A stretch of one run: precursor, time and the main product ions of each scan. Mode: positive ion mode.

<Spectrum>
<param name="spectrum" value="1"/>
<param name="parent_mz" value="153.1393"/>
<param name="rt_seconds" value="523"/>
<productMz>141.9553 153.1384</productMz>
<i>23 999</i>
</Spectrum>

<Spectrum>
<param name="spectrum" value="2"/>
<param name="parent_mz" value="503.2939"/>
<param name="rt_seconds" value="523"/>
<productMz>87.0459 127.0743 190.9005 199.0915 272.8634 287.2265 290.0137 303.2305 318.8888 367.7930 383.2318 393.7550 457.2805 501.3307</productMz>
<i>702 531 546 375 390 375 406 437 406 843 437 375 905 999</i>
</Spectrum>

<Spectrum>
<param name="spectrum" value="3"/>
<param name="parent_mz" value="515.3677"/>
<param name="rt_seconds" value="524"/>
<productMz>85.0977 87.0437 97.0994 166.1323 171.0927 181.9501 211.1742 238.9829 283.2654 375.2014 389.7582 512.2558 512.5331 513.2674</productMz>
<i>516 999 516 693 612 564 596 516 660 435 451 628 951 644</i>
</Spectrum>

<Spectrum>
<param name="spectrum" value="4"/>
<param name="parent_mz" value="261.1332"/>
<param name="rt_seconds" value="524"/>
<productMz>207.1710 246.0501 261.1316</productMz>
<i>41 54 999</i>
</Spectrum>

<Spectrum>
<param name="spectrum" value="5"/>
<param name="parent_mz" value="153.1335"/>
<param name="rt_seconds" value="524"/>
<productMz>80.0474 111.0914 125.0830</productMz>
<i>999 999 899</i>
</Spectrum>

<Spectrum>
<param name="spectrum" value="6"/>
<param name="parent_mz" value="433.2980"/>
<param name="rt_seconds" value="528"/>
<productMz>164.9859 179.0002 180.0059 180.9789 182.9774 194.9963 196.9730 197.0119 198.9908 213.0056 229.0041 267.0908 281.1152 433.2989</productMz>
<i>108 256 86 147 57 204 77 249 60 107 147 81 87 999</i>
</Spectrum>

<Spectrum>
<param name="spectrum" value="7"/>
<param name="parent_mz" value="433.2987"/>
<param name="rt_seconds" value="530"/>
<productMz>164.9854 179.0010 180.9800 194.9968 197.0118 198.0119 210.9877 213.0080 229.0039 249.0793 267.0884 281.1061 282.1109 433.3004</productMz>
<i>111 359 127 236 141 59 73 84 66 73 77 99 72 999</i>
</Spectrum>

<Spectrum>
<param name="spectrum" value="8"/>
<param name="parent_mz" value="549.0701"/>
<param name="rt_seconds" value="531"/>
<productMz>87.0472 108.0863 117.0910 133.0875 157.1232 175.1341 296.2592 296.3350 316.1179 385.7877 466.3456 494.0103 547.3318 547.3854</productMz>
<i>174 279 999 305 331 678 263 152 179 152 200 315 152 210</i>
</Spectrum>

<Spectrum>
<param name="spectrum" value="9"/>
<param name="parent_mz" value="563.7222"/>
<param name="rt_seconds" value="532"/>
<productMz>81.0302 115.0765 175.1362 215.1436 273.1836 281.2965 282.2791 299.3172 310.3120 394.9987 503.3833 560.3969 561.3236 561.3975</productMz>
<i>218 137 157 183 93 171 320 97 346 81 87 113 999 135</i>
</Spectrum>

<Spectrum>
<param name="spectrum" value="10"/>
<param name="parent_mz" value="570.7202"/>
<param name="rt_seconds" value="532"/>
<productMz>186.1160 190.8980 209.1184 215.1308 233.1860 244.0860 244.1646 463.2720 469.3051 470.3354 481.4123 568.2893 568.5653 570.7189</productMz>
<i>126 123 107 95 98 104 152 112 90 115 109 93 157 999</i>
</Spectrum>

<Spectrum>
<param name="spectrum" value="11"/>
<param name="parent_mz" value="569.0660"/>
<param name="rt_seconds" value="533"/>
<productMz>117.0896 119.0893 155.0849 186.1266 243.1561 282.2718 300.3008 310.3112 311.3089 327.3486 438.8226 565.5620 566.5824 567.2855</productMz>
<i>325 433 308 541 333 400 341 999 300 308 316 500 375 616</i>
</Spectrum>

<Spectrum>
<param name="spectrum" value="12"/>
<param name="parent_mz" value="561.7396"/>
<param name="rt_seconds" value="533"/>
<productMz>84.0453 87.0481 89.0602 115.0575 175.1299 216.9277 233.1814 243.1582 282.2813 310.3149 515.3138 559.3803 559.5076 559.5311</productMz>
<i>382 231 143 126 231 143 227 126 214 223 155 999 172 235</i>
</Spectrum>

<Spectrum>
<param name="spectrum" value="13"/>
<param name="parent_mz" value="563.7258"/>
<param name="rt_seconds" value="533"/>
<productMz>81.0301 186.1234 215.1411 267.1737 282.2773 283.2839 302.2124 310.3115 327.3435 438.7831 515.3174 560.3839 560.4247 561.3271</productMz>
<i>120 153 205 123 653 193 144 588 230 150 346 156 132 999</i>
</Spectrum>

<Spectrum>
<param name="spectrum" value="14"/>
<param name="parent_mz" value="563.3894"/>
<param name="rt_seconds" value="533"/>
<productMz>157.1065 175.1365 202.1355 281.2924 282.2780 283.2831 310.3126 389.2428 411.2125 492.8672 559.8613 560.3937 561.3248 561.4124</productMz>
<i>197 153 106 192 731 112 295 112 100 97 150 218 999 189</i>
</Spectrum>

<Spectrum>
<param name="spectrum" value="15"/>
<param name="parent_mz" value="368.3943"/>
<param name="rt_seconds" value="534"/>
<productMz>77.0036 80.9446 81.0429 183.1833 243.2109 249.1572 249.9178 270.2374 281.0504 285.0060 305.9220 324.3344 349.3196 366.3725</productMz>
<i>625 646 562 833 458 604 500 562 500 604 770 500 999 437</i>
</Spectrum>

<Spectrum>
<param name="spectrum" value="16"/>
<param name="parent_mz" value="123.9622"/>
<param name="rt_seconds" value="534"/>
<productMz>84.0534 99.9453 113.9578 116.9718 120.9603 123.9641</productMz>
<i>23 22 29 26 25 999</i>
</Spectrum>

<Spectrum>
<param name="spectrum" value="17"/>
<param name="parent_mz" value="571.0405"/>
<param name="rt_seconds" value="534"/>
<productMz>81.0309 108.0832 157.0878 157.1086 269.2117 272.1241 272.1759 313.1767 496.8337 508.6658 511.3347 553.2853 567.8884 569.3387</productMz>
<i>999 507 492 492 567 597 582 537 492 492 910 775 611 597</i>
</Spectrum>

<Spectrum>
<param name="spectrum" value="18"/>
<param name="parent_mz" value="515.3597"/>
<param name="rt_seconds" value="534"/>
<productMz>140.9566 151.0683 180.8732 185.1547 239.1735 283.2549 283.2841 292.8271 389.2010 402.8307 407.2506 512.5054 513.4984 515.3566</productMz>
<i>83 77 77 93 75 80 91 69 69 67 69 99 80 999</i>
</Spectrum>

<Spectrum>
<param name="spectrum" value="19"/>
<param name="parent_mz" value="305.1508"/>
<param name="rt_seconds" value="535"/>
<productMz>80.9478 95.0830 133.9983 150.9629 164.9642 182.9160 186.9598 199.1700 262.8593 268.0886 269.1784 289.1245 303.1057 303.1601</productMz>
<i>308 507 415 476 323 400 431 400 292 507 446 584 553 999</i>
</Spectrum>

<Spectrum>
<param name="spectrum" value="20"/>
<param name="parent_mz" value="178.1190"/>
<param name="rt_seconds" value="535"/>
<productMz>91.0552 119.0492 120.0535 178.1223</productMz>
<i>126 197 104 999</i>
</Spectrum>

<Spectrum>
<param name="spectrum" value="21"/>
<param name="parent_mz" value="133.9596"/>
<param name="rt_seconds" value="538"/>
<productMz>123.9637 131.9676 133.9615</productMz>
<i>999 28 391</i>
</Spectrum>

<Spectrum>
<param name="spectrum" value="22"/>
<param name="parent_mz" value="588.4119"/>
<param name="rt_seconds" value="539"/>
<productMz>87.0442 123.1142 145.0475 245.9453 310.3047 389.2575 475.9937 487.8352 524.2922 531.2527 532.2475 558.0285 586.0487 586.4059</productMz>
<i>518 309 336 345 363 808 345 336 427 563 327 636 999 409</i>
</Spectrum>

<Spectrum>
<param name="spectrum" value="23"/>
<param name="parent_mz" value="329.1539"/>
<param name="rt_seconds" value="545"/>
<productMz>163.9091 174.9730 238.1760 258.8966 280.8823 282.2901 283.1434 284.1563 310.3226 313.2247 327.0759 327.2140 327.2525 329.1555</productMz>
<i>60 87 52 84 60 60 79 102 79 52 58 115 73 999</i>
</Spectrum>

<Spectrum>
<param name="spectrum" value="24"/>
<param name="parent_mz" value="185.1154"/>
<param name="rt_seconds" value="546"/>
<productMz>82.0660 119.9766 127.9789 142.1551 145.9279 166.1177 185.1148</productMz>
<i>82 82 54 102 78 82 999</i>
</Spectrum>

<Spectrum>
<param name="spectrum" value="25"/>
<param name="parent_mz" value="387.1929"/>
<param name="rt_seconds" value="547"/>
<productMz>109.0265 109.1036 124.1124 131.0734 148.0100 177.0226 229.0459 265.1337 276.2735 285.2949 339.3385 342.9458 347.1059 385.2551</productMz>
<i>135 245 187 155 168 168 161 155 174 155 303 213 187 999</i>
</Spectrum>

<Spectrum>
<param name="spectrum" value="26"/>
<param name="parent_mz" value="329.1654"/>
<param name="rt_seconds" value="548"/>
<productMz>77.0054 78.0044 95.0875 124.0883 140.9653 182.1442 267.0893 271.0473 282.2774 283.1736 311.3162 327.2211 327.2609 327.3072</productMz>
<i>528 490 603 471 679 453 566 471 453 471 490 999 622 546</i>
</Spectrum>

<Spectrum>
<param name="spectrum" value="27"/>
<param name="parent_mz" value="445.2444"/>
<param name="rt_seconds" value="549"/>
<productMz>89.0579 107.9666 138.1346 181.9537 201.0649 263.9502 303.9544 336.1894 359.0386 375.0309 399.2326 428.2350 443.3313 445.2426</productMz>
<i>86 57 54 73 52 59 54 54 54 75 84 59 534 999</i>
</Spectrum>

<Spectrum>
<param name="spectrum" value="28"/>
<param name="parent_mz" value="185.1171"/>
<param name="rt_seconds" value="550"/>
<productMz>128.9752 143.9567 157.9828 161.9636 185.1158</productMz>
<i>72 112 56 74 999</i>
</Spectrum>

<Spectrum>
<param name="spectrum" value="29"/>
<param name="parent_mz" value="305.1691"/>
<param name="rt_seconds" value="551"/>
<productMz>95.0821 117.9102 167.0842 261.1671 267.8838 271.1892 289.1254 290.1321 303.1070 303.1411</productMz>
<i>320 218 474 359 307 256 704 371 627 999</i>
</Spectrum>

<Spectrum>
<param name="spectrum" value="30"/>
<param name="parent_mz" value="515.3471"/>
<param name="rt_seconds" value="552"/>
<productMz>84.0699 85.0987 206.1340 227.2022 257.2635 293.2220 309.1272 375.0798 463.5637 512.4136 512.5078 513.0933 513.4106 515.3548</productMz>
<i>58 51 60 62 43 52 45 51 67 72 67 51 60 999</i>
</Spectrum>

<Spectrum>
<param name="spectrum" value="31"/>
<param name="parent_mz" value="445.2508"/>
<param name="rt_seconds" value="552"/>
<productMz>101.1003 149.0258 165.0892 184.8932 221.0093 257.1425 295.1660 332.1360 377.2958 388.2927 399.2359 440.5365 443.3001 443.3387</productMz>
<i>100 334 122 104 100 141 100 108 93 100 212 93 999 613</i>
</Spectrum>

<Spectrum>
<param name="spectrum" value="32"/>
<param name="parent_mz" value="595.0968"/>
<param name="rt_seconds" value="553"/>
<productMz>117.0923 145.1256 175.1337 186.1246 215.1427 216.1457 233.1778 273.1891 310.3115 311.3136 327.3405 456.8087 535.2772 593.3430</productMz>
<i>999 144 442 375 222 167 176 167 838 162 335 133 208 228</i>
</Spectrum>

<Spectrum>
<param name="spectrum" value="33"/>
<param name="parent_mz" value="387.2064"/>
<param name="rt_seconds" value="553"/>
<productMz>80.9483 98.1082 107.9704 205.1399 213.1292 219.0584 338.1730 341.1866 343.0151 385.1897 385.2208 385.2552 385.2946 385.3446</productMz>
<i>152 166 128 128 162 114 128 233 152 166 380 538 999 119</i>
</Spectrum>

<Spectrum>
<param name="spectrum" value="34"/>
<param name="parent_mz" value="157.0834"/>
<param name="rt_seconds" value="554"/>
<productMz>137.9667 141.0441 157.0813</productMz>
<i>72 92 999</i>
</Spectrum>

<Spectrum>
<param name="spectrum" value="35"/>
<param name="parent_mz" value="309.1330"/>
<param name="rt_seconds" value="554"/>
<productMz>101.0577 137.0566 149.0533 173.0529 219.1506 247.0921 249.1826 251.1174 268.2845 286.0757 293.2147 307.0740 307.1932 309.1318</productMz>
<i>90 90 79 93 84 76 93 93 81 73 90 115 143 999</i>
</Spectrum>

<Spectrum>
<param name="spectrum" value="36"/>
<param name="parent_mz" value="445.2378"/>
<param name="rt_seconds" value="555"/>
<productMz>85.1007 149.0255 189.1322 203.1766 256.9433 259.2607 317.0587 327.1690 344.1730 399.2359 400.2411 443.3093 443.3328 445.2423</productMz>
<i>66 102 83 50 52 75 52 58 93 162 77 278 267 999</i>
</Spectrum>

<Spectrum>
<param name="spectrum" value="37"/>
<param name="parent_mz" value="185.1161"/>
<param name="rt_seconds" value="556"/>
<productMz>98.0988 100.0751 114.0591 114.0922 119.9683 127.9766 156.8846 163.9647 167.0756 178.9591 180.0268 185.1142</productMz>
<i>30 42 24 28 30 21 20 34 30 61 31 999</i>
</Spectrum>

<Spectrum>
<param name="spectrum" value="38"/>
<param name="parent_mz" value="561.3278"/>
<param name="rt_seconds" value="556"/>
<productMz>225.1049 255.1492 281.2967 282.2783 283.2794 299.3057 309.3218 310.2665 310.3101 311.3166 327.3363 559.3799 559.5212 561.3266</productMz>
<i>32 27 97 759 34 100 104 28 999 38 63 274 100 216</i>
</Spectrum>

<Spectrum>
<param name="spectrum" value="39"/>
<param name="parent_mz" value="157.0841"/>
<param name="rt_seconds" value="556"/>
<productMz>111.0848 112.0834 115.9626 140.1119 157.0830</productMz>
<i>82 45 132 56 999</i>
</Spectrum>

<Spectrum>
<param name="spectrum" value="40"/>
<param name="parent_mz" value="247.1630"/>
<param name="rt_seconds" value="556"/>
<productMz>80.9358 109.1031 124.0878 125.0883 148.0881 165.1149 206.1375 218.1368 220.8348 229.0708 229.1223 230.1400 245.1447 247.1657</productMz>
<i>75 86 999 118 213 145 67 83 65 105 67 75 78 361</i>
</Spectrum>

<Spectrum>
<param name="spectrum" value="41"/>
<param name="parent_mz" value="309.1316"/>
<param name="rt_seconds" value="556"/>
<productMz>153.0905 155.0023 167.0351 197.0457 197.1906 221.1091 268.3021 287.1046 289.1215 291.1473 307.1151 307.1491 307.2104 309.1309</productMz>
<i>69 79 88 97 72 91 79 122 201 107 138 239 113 999</i>
</Spectrum>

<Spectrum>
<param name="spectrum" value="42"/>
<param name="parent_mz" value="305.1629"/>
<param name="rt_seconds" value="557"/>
<productMz>91.0532 113.0509 167.0722 219.0511 221.0267 222.9735 261.1375 269.2092 287.1081 289.1228 303.1435 303.1783 303.3129 305.1639</productMz>
<i>78 107 78 55 91 72 78 72 72 189 364 211 65 999</i>
</Spectrum>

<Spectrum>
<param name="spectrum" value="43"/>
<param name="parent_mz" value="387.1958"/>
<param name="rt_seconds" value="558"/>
<productMz>117.0571 133.1040 177.1091 191.1334 219.0258 283.1484 309.1624 341.1923 371.2288 385.1731 385.2226 385.2575 385.2901 387.1980</productMz>
<i>71 65 57 55 55 86 86 174 63 55 92 239 235 999</i>
</Spectrum>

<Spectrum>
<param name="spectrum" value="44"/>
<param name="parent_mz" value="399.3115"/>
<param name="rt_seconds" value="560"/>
<productMz>85.0644 95.8874 101.0957 117.0833 141.0864 156.9574 205.0858 233.0424 244.0972 261.1374 263.0705 318.8329 335.0740 399.3073</productMz>
<i>86 103 113 86 110 82 82 117 86 82 113 96 93 999</i>
</Spectrum>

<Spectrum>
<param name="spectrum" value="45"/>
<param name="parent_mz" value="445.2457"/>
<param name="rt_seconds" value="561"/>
<productMz>99.0788 121.0999 149.0251 196.0642 278.1318 315.1700 366.1574 399.2486 400.1431 400.2390 443.1463 443.2948 443.3372 445.2396</productMz>
<i>72 63 115 85 72 61 99 97 63 153 63 305 649 999</i>
</Spectrum>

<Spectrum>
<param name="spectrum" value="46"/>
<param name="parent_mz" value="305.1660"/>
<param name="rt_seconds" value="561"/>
<productMz>93.0682 113.0552 138.9086 156.9847 171.0604 212.2492 247.0682 286.7740 287.1174 287.2450 289.1065 289.1354 303.1368 303.2000</productMz>
<i>289 333 222 289 178 222 222 355 266 311 355 999 500 311</i>
</Spectrum>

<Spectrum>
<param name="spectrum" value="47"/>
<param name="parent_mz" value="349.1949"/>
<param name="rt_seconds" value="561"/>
<productMz>121.0625 123.1157 146.9579 147.1139 156.0754 181.0477 230.0122 271.1602 296.1845 303.2418 305.2901 335.2945 347.1205 347.1762</productMz>
<i>507 593 507 362 434 492 535 333 304 318 376 492 434 999</i>
</Spectrum>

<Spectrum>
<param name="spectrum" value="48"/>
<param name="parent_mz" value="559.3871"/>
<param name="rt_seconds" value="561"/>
<productMz>87.0462 203.1232 222.1428 223.0148 282.2740 331.1810 371.1662 371.2255 440.0877 515.3259 516.3226 556.3824 557.3796 559.3800</productMz>
<i>157 112 82 97 117 80 95 87 87 145 159 187 107 999</i>
</Spectrum>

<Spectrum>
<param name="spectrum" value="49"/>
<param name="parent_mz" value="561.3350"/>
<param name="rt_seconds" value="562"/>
<productMz>281.2990 282.2834 299.3077 309.3253 310.3094 311.3187 327.3356 372.9640 405.2249 469.3165 515.3093 516.3309 559.3810 559.5314</productMz>
<i>125 389 125 241 544 132 169 97 93 90 88 127 999 243</i>
</Spectrum>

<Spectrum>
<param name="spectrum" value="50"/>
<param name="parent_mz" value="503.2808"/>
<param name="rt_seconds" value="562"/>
<productMz>149.0839 151.1557 175.1336 261.1683 337.2336 387.2490 441.3094 457.2795 458.2923 460.1366 500.3847 501.3347 501.3753 503.2823</productMz>
<i>67 100 71 60 56 56 77 92 54 56 62 129 127 999</i>
</Spectrum>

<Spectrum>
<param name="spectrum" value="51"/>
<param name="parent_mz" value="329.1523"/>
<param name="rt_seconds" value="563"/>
<productMz>103.0015 123.1112 153.0523 170.1555 195.1031 211.0910 259.0915 260.0596 276.2206 283.1549 283.1788 327.2214 327.2580 327.3741</productMz>
<i>933 688 599 688 577 711 644 711 533 533 577 999 555 666</i>
</Spectrum>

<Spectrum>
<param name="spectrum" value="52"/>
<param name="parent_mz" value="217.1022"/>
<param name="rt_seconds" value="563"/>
<productMz>80.9480 82.0274 90.9764 109.0986 182.1222 193.0012</productMz>
<i>999 333 454 424 454 560</i>
</Spectrum>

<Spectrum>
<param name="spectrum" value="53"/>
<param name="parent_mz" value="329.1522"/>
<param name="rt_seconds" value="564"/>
<productMz>81.0345 88.0751 118.0863 121.0663 133.0896 167.0836 169.0482 174.0130 184.9762 249.1919 267.1342 283.1535 327.1747 329.1555</productMz>
<i>69 93 69 61 81 61 64 73 73 69 69 88 100 999</i>
</Spectrum>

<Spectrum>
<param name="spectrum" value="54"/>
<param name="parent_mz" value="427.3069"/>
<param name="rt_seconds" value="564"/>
<productMz>78.9804 117.0712 157.0810 183.1028 195.9621 261.0734 277.1638 293.1796 333.9670 338.3400 342.7692 359.0236 425.2742 427.3057</productMz>
<i>50 50 50 71 59 50 73 48 48 48 48 50 86 999</i>
</Spectrum>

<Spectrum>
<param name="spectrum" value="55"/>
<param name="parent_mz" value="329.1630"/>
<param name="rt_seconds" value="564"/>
<productMz>147.9099 154.1292 158.9630 183.1846 241.9663 252.8040 282.2773 282.8229 283.1575 310.3062 327.2201 327.2721 327.3844 329.1596</productMz>
<i>41 41 46 55 50 63 50 41 93 85 63 43 40 999</i>
</Spectrum>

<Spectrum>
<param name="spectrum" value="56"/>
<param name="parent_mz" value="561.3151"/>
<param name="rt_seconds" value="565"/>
<productMz>95.0086 131.0060 133.9737 281.2841 282.2781 283.2856 299.3107 310.3108 341.1967 515.3196 558.3506 559.3802 559.5130 561.3221</productMz>
<i>69 69 75 134 618 73 110 501 80 71 77 883 478 999</i>
</Spectrum>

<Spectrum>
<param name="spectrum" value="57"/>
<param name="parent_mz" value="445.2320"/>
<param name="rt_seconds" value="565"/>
<productMz>149.0253 158.9652 167.0451 169.0113 245.0922 273.1696 277.0975 280.1280 313.9810 321.1378 399.2403 400.2393 421.0969 443.3347</productMz>
<i>85 74 88 96 80 88 71 91 110 93 316 99 96 999</i>
</Spectrum>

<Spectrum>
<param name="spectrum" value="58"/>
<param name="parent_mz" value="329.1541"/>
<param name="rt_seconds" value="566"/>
<productMz>76.0442 90.9784 116.0733 137.9799 172.9767 193.0939 197.0842 257.0308 291.1949 295.0822 296.1768 327.1723 327.2520 329.1580</productMz>
<i>94 55 74 96 65 60 127 62 79 62 65 144 144 999</i>
</Spectrum>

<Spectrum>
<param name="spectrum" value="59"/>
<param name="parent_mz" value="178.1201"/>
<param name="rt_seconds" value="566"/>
<productMz>91.0531 119.0497 135.9232 136.1025 163.0374 178.1239</productMz>
<i>210 112 49 73 101 999</i>
</Spectrum>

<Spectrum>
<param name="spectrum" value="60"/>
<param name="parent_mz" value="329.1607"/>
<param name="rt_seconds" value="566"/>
<productMz>119.0864 132.9746 146.0573 161.0187 165.0913 175.1101 225.1058 239.1197 241.2825 270.2759 283.1480 293.2212 310.2431 329.1585</productMz>
<i>98 75 67 126 84 70 98 89 117 78 170 89 73 999</i>
</Spectrum>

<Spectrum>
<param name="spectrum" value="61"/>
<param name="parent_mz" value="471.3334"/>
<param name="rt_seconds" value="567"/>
<productMz>107.9657 133.0898 191.0221 196.0019 221.0163 247.1317 258.2152 271.1637 285.0685 307.1972 379.2953 463.7086 469.1998 471.3297</productMz>
<i>50 65 41 42 46 46 51 53 46 67 42 48 46 999</i>
</Spectrum>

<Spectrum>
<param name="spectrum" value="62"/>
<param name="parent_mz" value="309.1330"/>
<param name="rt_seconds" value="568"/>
<productMz>97.1013 167.0284 190.9020 193.0844 198.1181 247.0266 263.1330 273.0931 289.1291 293.1681 293.2090 307.1537 307.1819 309.1321</productMz>
<i>106 76 62 68 62 79 71 52 223 62 109 60 130 999</i>
</Spectrum>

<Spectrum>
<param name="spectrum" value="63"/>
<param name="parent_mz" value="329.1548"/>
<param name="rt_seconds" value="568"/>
<productMz>83.0844 121.0995 123.0484 132.9859 143.9496 158.9566 207.1285 262.8672 283.1504 283.2788 287.8269 327.1310 327.2556 329.1555</productMz>
<i>58 92 56 66 68 51 80 53 56 46 78 114 114 999</i>
</Spectrum>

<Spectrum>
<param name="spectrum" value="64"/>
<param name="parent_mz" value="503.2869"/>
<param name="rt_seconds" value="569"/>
<productMz>125.0820 170.9989 255.1266 295.1890 341.1913 361.2242 411.2850 443.3324 458.2765 500.3656 501.2538 501.2933 501.5002 503.2812</productMz>
<i>69 57 57 55 55 69 63 59 55 63 55 75 63 999</i>
</Spectrum>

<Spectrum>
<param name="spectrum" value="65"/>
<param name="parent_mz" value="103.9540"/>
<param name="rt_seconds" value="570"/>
<productMz>89.4965 100.7595 102.1283</productMz>
<i>999 891 486</i>
</Spectrum>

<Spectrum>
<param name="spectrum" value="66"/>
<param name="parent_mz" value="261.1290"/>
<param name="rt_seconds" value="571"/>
<productMz>138.0923 193.0470 207.0994 225.1493 259.0942 259.1181 261.1314</productMz>
<i>47 38 38 76 42 54 999</i>
</Spectrum>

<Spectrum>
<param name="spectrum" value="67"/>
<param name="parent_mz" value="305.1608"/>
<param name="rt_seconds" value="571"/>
<productMz>122.0876 139.1687 168.0381 178.8478 182.1142 189.0157 191.1832 221.0335 239.1092 301.9063 302.8867 303.1464 303.1743 305.1601</productMz>
<i>67 65 57 47 100 39 47 47 53 53 53 143 147 999</i>
</Spectrum>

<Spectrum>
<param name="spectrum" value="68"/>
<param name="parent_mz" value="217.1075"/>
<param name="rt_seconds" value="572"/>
<productMz>80.9466 118.0310 135.0893 175.0296 181.0957 202.1100 215.0876 217.1052</productMz>
<i>158 67 56 78 46 72 48 999</i>
</Spectrum>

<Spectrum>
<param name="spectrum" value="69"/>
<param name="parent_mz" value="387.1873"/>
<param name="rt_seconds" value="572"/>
<productMz>84.0890 107.9668 139.1371 158.9659 163.0725 183.0031 221.1166 225.0892 304.1612 305.0438 341.1952 353.1522 385.1875 385.2573</productMz>
<i>272 224 299 211 217 217 217 231 238 224 516 340 387 999</i>
</Spectrum>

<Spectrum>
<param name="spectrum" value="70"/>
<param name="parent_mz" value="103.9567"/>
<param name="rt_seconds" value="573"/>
<productMz>102.1255</productMz>
<i>999</i>
</Spectrum>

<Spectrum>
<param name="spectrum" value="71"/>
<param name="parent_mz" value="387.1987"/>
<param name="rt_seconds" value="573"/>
<productMz>129.0494 216.9858 219.1580 261.1489 323.8773 341.1961 349.1616 371.2255 371.9278 376.1816 385.1777 385.2599 385.2962 387.2002</productMz>
<i>40 42 46 54 40 157 54 60 49 42 61 312 201 999</i>
</Spectrum>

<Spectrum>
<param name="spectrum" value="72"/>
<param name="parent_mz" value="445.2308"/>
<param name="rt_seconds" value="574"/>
<productMz>78.9747 143.0854 181.9399 193.0475 227.1191 277.1499 285.0030 291.2485 333.1513 357.2019 399.2341 442.7222 443.2770 443.3355</productMz>
<i>106 99 144 84 95 113 109 88 106 91 373 91 193 999</i>
</Spectrum>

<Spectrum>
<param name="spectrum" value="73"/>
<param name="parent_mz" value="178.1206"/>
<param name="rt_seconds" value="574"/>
<productMz>83.0495 91.0556 119.0491 120.0597 178.1224</productMz>
<i>40 86 269 40 999</i>
</Spectrum>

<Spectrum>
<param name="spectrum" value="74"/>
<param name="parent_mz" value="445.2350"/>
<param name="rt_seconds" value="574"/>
<productMz>135.0728 174.8451 211.0882 221.0775 227.0256 277.9445 281.2950 289.1785 324.0223 341.2334 375.0197 399.2303 443.2992 443.3297</productMz>
<i>174 174 180 169 158 132 132 132 143 169 148 238 497 999</i>
</Spectrum>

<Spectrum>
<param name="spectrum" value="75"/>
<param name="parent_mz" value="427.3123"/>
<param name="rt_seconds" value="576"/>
<productMz>82.9415 113.0583 136.0513 172.1676 195.0623 195.1009 197.0014 211.1032 252.9662 259.2451 345.1608 361.0048 414.1183 425.3247</productMz>
<i>374 485 374 999 361 374 444 430 374 374 374 347 347 333</i>
</Spectrum>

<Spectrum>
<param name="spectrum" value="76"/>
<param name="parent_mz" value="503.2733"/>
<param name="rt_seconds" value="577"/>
<productMz>127.9203 242.2946 287.1636 372.4015 399.2207 404.2234 411.2761 427.2877 452.2881 457.2914 470.0876 501.2090 501.3377 501.3815</productMz>
<i>353 362 309 256 318 327 530 300 327 362 274 265 999 451</i>
</Spectrum>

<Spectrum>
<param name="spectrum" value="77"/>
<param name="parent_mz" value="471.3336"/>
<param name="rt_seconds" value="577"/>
<productMz>147.1118 179.0689 189.1071 190.9066 192.1842 241.0857 243.2093 262.0740 365.1937 390.0397 400.2556 464.2390 469.3118 471.3302</productMz>
<i>49 51 57 66 49 55 53 57 64 55 47 47 81 999</i>
</Spectrum>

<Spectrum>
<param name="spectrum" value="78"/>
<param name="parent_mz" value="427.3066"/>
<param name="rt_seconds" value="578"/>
<productMz>121.1014 125.1056 147.0034 161.0175 191.0731 239.1468 260.1312 280.9773 281.1303 289.1752 319.2544 341.3983 421.3057 427.3005</productMz>
<i>49 45 47 52 56 38 39 59 64 52 45 73 39 999</i>
</Spectrum>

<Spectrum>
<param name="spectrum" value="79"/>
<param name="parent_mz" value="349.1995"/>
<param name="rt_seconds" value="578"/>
<productMz>132.9881 136.1218 163.0012 184.1222 190.9021 210.1186 227.2140 260.1294 291.1325 303.8828 309.0858 312.2026 331.1677 347.1799</productMz>
<i>461 576 672 615 480 538 999 653 538 960 903 538 692 807</i>
</Spectrum>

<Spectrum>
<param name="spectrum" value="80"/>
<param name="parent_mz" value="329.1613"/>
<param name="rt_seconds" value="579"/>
<productMz>90.9750 157.9440 161.0188 202.1326 271.1119 283.1472 285.1179 289.0092 293.0467 302.1512 310.3091 324.6862 327.1884 329.1569</productMz>
<i>154 57 42 40 42 61 59 40 38 44 52 38 83 999</i>
</Spectrum>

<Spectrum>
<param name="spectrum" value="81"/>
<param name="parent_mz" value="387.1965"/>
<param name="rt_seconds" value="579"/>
<productMz>81.0682 98.0305 224.1209 295.1875 304.9818 318.2064 331.2239 341.1956 343.2017 352.2057 385.1422 385.1754 385.2622 387.2015</productMz>
<i>82 48 48 128 46 46 49 139 64 55 51 88 147 999</i>
</Spectrum>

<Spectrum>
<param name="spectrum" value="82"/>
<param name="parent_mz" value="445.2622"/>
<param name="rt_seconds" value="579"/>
<productMz>90.0696 277.9911 279.1172 299.1669 352.9167 371.1980 371.2921 399.2356 400.2346 402.1108 442.1029 443.2458 443.3040 443.3413</productMz>
<i>340 259 207 340 266 207 215 851 326 222 207 326 999 844</i>
</Spectrum>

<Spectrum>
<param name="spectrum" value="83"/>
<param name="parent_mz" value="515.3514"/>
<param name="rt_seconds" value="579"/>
<productMz>123.1192 168.0656 189.0755 240.2378 262.9590 274.2701 427.2802 447.3403 508.2731 512.2491 512.4957 513.2747 513.3452 513.3761</productMz>
<i>545 484 515 696 454 484 545 424 484 727 954 818 999 681</i>
</Spectrum>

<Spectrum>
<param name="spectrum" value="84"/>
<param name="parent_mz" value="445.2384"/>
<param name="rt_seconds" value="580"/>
<productMz>131.9615 155.0368 159.0810 171.0745 205.0402 209.0083 233.9171 239.1771 339.0492 399.2387 430.5265 443.2949 443.3318 445.2438</productMz>
<i>27 46 38 35 34 43 27 26 46 249 28 125 245 999</i>
</Spectrum>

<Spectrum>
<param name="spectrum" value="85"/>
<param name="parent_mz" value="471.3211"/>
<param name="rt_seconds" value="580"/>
<productMz>111.0804 141.0931 189.0639 198.0883 203.0683 265.0802 301.0657 377.2575 407.0626 468.3203 468.4157 469.2370 469.3576 469.4201</productMz>
<i>434 355 407 434 447 342 421 368 381 999 434 421 394 684</i>
</Spectrum>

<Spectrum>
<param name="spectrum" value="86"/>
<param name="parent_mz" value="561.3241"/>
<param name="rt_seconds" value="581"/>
<productMz>139.0778 158.9663 282.2726 299.3568 310.3090 515.3263 558.5836 559.0107 559.1239 559.2482 559.3795 559.5226 559.8018 561.3226</productMz>
<i>49 58 77 54 100 67 42 42 55 49 770 456 46 999</i>
</Spectrum>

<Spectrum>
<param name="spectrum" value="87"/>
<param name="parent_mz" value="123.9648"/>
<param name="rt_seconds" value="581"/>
<productMz>105.9509 112.0805 121.9675 123.9639</productMz>
<i>14 9 17 999</i>
</Spectrum>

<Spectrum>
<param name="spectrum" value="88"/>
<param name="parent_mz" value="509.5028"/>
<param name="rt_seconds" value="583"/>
<productMz>226.2161 253.2643 254.2505 255.2516 271.2688 281.2944 282.2478 282.2790 283.2828 299.3061 300.3044 507.2668 507.3285 509.5085</productMz>
<i>160 173 999 117 194 133 98 797 165 192 79 73 148 582</i>
</Spectrum>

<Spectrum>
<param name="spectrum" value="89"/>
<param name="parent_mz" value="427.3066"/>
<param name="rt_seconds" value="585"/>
<productMz>121.1012 174.9919 190.8920 199.0948 254.9876 271.1176 313.1893 336.3372 337.1936 349.1265 378.1086 389.1927 413.9287 425.2161</productMz>
<i>337 372 337 372 314 302 325 558 290 337 302 383 360 999</i>
</Spectrum>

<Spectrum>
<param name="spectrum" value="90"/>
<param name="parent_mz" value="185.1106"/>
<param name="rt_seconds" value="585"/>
<productMz>117.9834 119.9730 142.1605 163.9945 168.1327 185.1145</productMz>
<i>39 47 47 48 60 999</i>
</Spectrum>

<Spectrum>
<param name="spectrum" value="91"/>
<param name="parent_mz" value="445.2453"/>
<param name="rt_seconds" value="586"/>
<productMz>81.9202 107.9651 123.1141 133.0841 203.0296 216.9192 234.0759 395.3332 399.2367 403.0182 442.3031 443.2975 443.3364 445.2414</productMz>
<i>52 48 55 59 48 50 55 57 169 59 48 190 418 999</i>
</Spectrum>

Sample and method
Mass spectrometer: maXis
Study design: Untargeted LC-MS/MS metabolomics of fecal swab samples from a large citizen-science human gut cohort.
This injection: run type: blank
Data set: AmericanGut3K dataset
Keywords: Fecal
